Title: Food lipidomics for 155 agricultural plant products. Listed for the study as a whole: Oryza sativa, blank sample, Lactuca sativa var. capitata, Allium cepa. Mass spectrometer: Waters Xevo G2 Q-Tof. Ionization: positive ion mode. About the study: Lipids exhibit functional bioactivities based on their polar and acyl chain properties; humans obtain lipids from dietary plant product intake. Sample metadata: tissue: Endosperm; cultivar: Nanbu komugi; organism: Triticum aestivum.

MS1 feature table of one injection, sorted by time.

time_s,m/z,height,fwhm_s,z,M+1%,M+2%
863,245.134,1.1e3,2,-,-,-
863,274.171,1.0e3,4,-,-,-
863,101.061,7.8e2,2,-,-,-
863,229.104,6.7e2,3,-,-,-
863,218.138,5.9e2,3,-,-,-
863,181.125,1.0e3,2,-,-,-
864,157.087,1.3e3,13,-,-,-
864,137.098,9.2e2,4,-,-,-
864,139.076,7.8e2,6,-,-,-
864,246.172,6.9e2,1,-,-,-
864,241.148,1.3e3,1,-,-,-
864,197.117,1.0e3,2,-,-,-
864,288.182,9.4e2,6,-,-,-
864,267.162,8.6e2,3,-,-,-
864,265.151,7.5e2,2,-,-,-
864,227.201,6.9e2,5,-,-,-
864,234.135,6.4e2,1,-,-,-
864,171.109,6.4e2,3,-,-,-
864,271.191,7.3e2,3,-,-,-
864,215.126,6.6e2,6,-,-,-
865,271.155,1.0e3,2,-,-,-
865,213.151,8.1e2,2,-,-,-
865,251.181,6.6e2,1,-,-,-
865,169.128,6.0e2,2,-,-,-
865,201.113,1.1e3,5,-,-,-
865,185.116,7.6e2,1,-,-,-
865,258.170,6.8e2,2,-,-,-
865,274.167,1.5e3,1,-,-,-
865,190.956,1.1e3,2,-,-,-
865,269.137,9.2e2,2,-,-,-
865,244.158,8.2e2,3,-,-,-
865,237.146,6.9e2,2,-,-,-
866,267.158,1.1e3,4,-,-,-
866,185.078,7.3e2,2,-,-,-
866,304.179,6.2e2,2,-,-,-
866,139.054,8.3e2,3,-,-,-
866,165.092,6.1e2,6,-,-,-
866,262.159,8.1e2,2,-,-,-
866,276.149,7.0e2,2,-,-,-
866,295.206,6.8e2,1,-,-,-
867,257.137,7.5e2,2,-,-,-
867,204.123,6.2e2,1,-,-,-
867,155.073,6.1e2,4,-,-,-
867,251.187,1.1e3,2,-,-,-
867,193.122,6.3e2,3,-,-,-
867,311.184,8.2e2,2,-,-,-
867,290.164,6.7e2,2,-,-,-
867,255.195,6.6e2,2,-,-,-
868,109.067,6.0e2,1,-,-,-
868,239.163,1.2e3,2,-,-,-
869,255.126,7.7e2,2,-,-,-
869,195.140,6.6e2,1,-,-,-
